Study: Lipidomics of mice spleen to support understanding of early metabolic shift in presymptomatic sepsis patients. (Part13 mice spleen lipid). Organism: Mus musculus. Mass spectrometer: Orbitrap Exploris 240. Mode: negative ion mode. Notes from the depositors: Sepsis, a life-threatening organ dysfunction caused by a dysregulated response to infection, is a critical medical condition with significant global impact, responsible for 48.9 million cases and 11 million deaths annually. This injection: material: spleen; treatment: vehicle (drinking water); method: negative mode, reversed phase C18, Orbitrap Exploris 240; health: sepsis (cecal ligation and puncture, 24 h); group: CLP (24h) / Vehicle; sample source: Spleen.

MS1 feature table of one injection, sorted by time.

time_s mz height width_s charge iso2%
508 221.842 5.4e5 53 - -
508 790.536 4.6e5 9 1 14
508 836.542 3.4e5 11 1 19
508 808.510 1.5e5 10 1 -
508 763.568 1.2e5 15 - -
508 816.576 1.1e5 11 - -
509 841.519 1.2e5 13 - -
510 762.565 2.2e5 24 - -
510 953.122 1.7e5 9 1 82
511 261.892 2.3e5 52 - -
511 840.516 2.3e5 13 - -
511 1097.085 1.7e5 7 1 85
512 1107.980 1.5e5 17 1 62
512 219.892 1.3e5 51 - -
512 1105.982 1.2e5 17 1 -
512 1118.009 1.1e5 7 1 44
512 902.483 1.4e5 13 1 -
513 257.819 2.2e5 46 - -
517 722.513 1.7e5 9 1 13
520 880.566 2.0e5 11 1 17
520 221.889 1.3e5 44 - -
520 942.538 1.3e5 10 1 18
523 748.528 5.6e5 9 1 14
523 207.837 4.6e5 46 - -
523 205.840 4.5e5 52 - -
523 947.181 1.9e5 11 1 69
523 209.834 1.7e5 48 - -
523 303.939 1.3e5 40 - -
523 297.869 1.0e5 38 - -
524 1026.071 1.2e5 9 1 104
524 1007.145 1.1e5 11 1 85
524 743.139 2.5e5 13 1 55
528 778.560 3.3e5 11 1 17
528 709.551 2.3e5 9 1 11
529 816.575 2.4e5 10 1 13
529 914.584 2.2e5 9 1 10
529 766.538 2.2e5 9 1 -
529 974.570 1.2e5 10 - -
530 341.049 2.9e5 57 - -
530 764.523 3.5e5 13 1 -
530 968.554 1.9e5 11 1 24
530 1036.542 1.2e5 11 - -
531 913.581 4.5e5 9 - -
531 906.584 3.4e5 10 1 19
532 263.889 1.6e5 55 - -
533 740.523 4.0e5 11 1 15
534 231.918 1.7e5 54 - -
535 229.874 2.4e5 133 - -
535 798.544 1.9e5 9 1 24
536 895.155 2.0e5 8 - -
536 997.078 1.5e5 12 - -
536 492.109 2.8e5 24 1 90
536 893.154 2.3e5 8 - -
536 894.156 2.2e5 7 - -
536 1132.133 1.4e5 7 - -
536 803.105 1.4e5 7 1 72
537 502.138 3.4e5 28 1 72
537 982.427 2.6e5 9 1 -
537 988.444 2.6e5 9 1 -
537 421.226 2.5e5 10 - -
537 1090.124 2.3e5 10 1 -
537 512.166 2.2e5 43 1 41
537 1013.088 2.1e5 8 1 83
537 1468.012 1.7e5 6 1 32
537 995.077 1.6e5 10 - -
537 910.432 1.3e5 8 1 55
537 782.470 1.2e5 10 - -
537 904.481 1.1e5 8 1 32
537 858.487 5.3e5 8 1 -
537 491.359 2.2e5 22 1 -
537 836.494 1.8e5 8 1 42
537 868.442 1.7e5 10 - -
537 1050.416 1.6e5 10 - -
537 981.426 1.5e5 8 - -
537 867.436 1.5e5 8 - -
537 896.154 1.2e5 8 1 -
538 920.457 5.9e5 9 - -
538 806.474 1.9e5 10 - -
538 864.612 1.8e5 11 - -
538 807.486 1.8e5 10 1 -
538 842.455 1.7e5 9 1 -
538 1131.133 1.4e5 7 - -
538 926.476 1.4e5 9 1 -
538 922.578 1.4e5 12 1 -
538 1133.132 1.3e5 8 1 41
538 856.493 1.1e5 8 - -
538 874.462 1.1e5 11 1 -
538 848.458 1.1e5 8 1 -
538 785.509 1.0e5 9 1 -
539 1089.125 5.3e5 11 - -
539 780.471 3.0e5 9 1 -
539 1446.033 3.0e5 7 1 43
539 820.479 2.9e5 8 1 -
539 884.487 2.3e5 9 1 -
539 936.431 1.2e5 7 1 -
540 921.460 2.7e5 10 - -
540 318.937 1.0e5 17 - -
541 996.081 1.7e5 12 - -
541 308.908 1.3e5 55 - -
541 1021.200 4.6e5 8 1 66
541 998.085 1.1e5 12 1 35
542 1006.123 2.7e5 7 1 72
542 843.584 1.9e5 9 1 -
542 977.171 1.1e5 7 1 80
543 943.184 3.5e5 8 1 103
543 970.203 2.6e5 8 1 82
543 946.578 1.7e5 9 1 -
543 788.580 7.2e5 13 1 -
544 343.994 1.1e5 19 - -
545 202.079 7.6e5 22 - -
545 203.087 2.1e5 22 - -
545 889.197 2.0e5 7 1 63
545 981.116 1.5e5 10 1 82
545 1456.074 1.4e5 9 1 56
545 668.142 1.1e5 7 - -
545 1025.159 6.3e5 12 1 101
545 752.523 5.3e5 9 1 13
545 1029.159 2.5e5 11 1 -
545 346.018 2.3e5 72 - -
545 951.233 2.1e5 26 - -
545 1072.167 1.4e5 11 - -
545 1074.166 1.2e5 12 1 -
545 655.068 1.0e5 10 1 54
546 461.116 1.8e5 8 1 23
546 983.536 1.8e5 12 - -
546 801.127 1.6e5 9 - -
546 790.539 1.6e5 13 - -
546 667.141 1.5e5 10 - -
546 522.195 1.2e5 24 - -
547 953.122 4.9e5 9 1 77
547 816.516 4.5e5 16 1 -
547 1483.093 2.3e5 9 - -
547 802.126 1.4e5 9 - -
547 203.082 1.0e5 18 - -
547 878.486 2.9e5 14 - -
547 969.485 1.8e5 12 - -
547 803.125 1.3e5 9 1 -
548 836.518 3.2e5 11 1 -
548 1044.492 2.5e5 12 1 -
548 892.539 2.0e5 12 1 -
548 952.234 1.8e5 24 1 -
548 1073.166 1.7e5 10 - -
548 718.538 1.3e5 9 1 -
548 1037.474 1.3e5 14 - -
548 978.509 1.2e5 12 1 -
549 1482.091 2.3e5 9 - -
549 766.539 2.2e5 13 - -
549 1071.168 1.5e5 12 - -
549 1484.096 1.2e5 6 - -
549 768.531 8.5e5 10 1 38
549 914.533 5.4e5 13 1 -
549 830.522 3.8e5 11 1 18
549 862.519 3.0e5 12 1 25
549 898.492 1.7e5 12 - -
549 930.505 1.7e5 11 1 -
549 879.490 1.6e5 14 - -
549 946.474 1.5e5 16 1 -
549 966.479 1.5e5 14 1 -
549 992.477 1.4e5 13 - -
549 982.522 1.4e5 12 - -
549 925.503 1.2e5 9 - -
549 779.656 1.1e5 9 - -
549 203.074 1.0e5 18 - -
549 984.541 1.0e5 13 - -
550 848.553 3.0e5 12 - -
550 1106.463 1.8e5 12 - -
550 779.469 1.0e5 5 - -
551 976.505 6.5e5 12 1 -
551 493.242 5.8e5 72 1 7
551 1038.477 2.4e5 11 1 27
551 767.542 1.3e5 10 - -
551 904.505 1.2e5 14 1 -
551 221.025 7.8e5 66 1 -
551 795.550 3.5e5 16 - -
551 914.475 1.0e5 12 - -
552 881.607 1.8e5 20 - -
552 760.528 1.1e5 10 - -
553 860.542 1.6e5 11 1 -
554 814.596 4.7e5 11 1 16
554 922.512 1.1e5 9 - -
556 252.997 1.6e5 129 - -
557 863.568 1.5e5 8 1 -
560 239.949 4.0e5 22 - -
560 217.866 3.0e5 73 - -
560 229.921 2.5e5 73 - -
560 231.932 1.9e5 37 - -
560 204.974 1.7e5 73 - -
560 313.968 1.6e5 13 - -
560 205.988 1.2e5 4 - -
560 241.946 1.2e5 36 - -
560 227.894 1.0e5 27 - -
562 774.544 5.0e5 16 1 -
563 271.921 1.4e5 101 - -
564 256.955 8.0e5 132 - -
564 940.549 4.3e5 14 - -
565 698.513 8.0e5 10 1 -
565 724.528 5.2e5 13 1 -
565 299.002 4.4e5 112 - -
565 1009.549 1.3e5 15 1 -
566 918.555 1.6e5 13 1 36
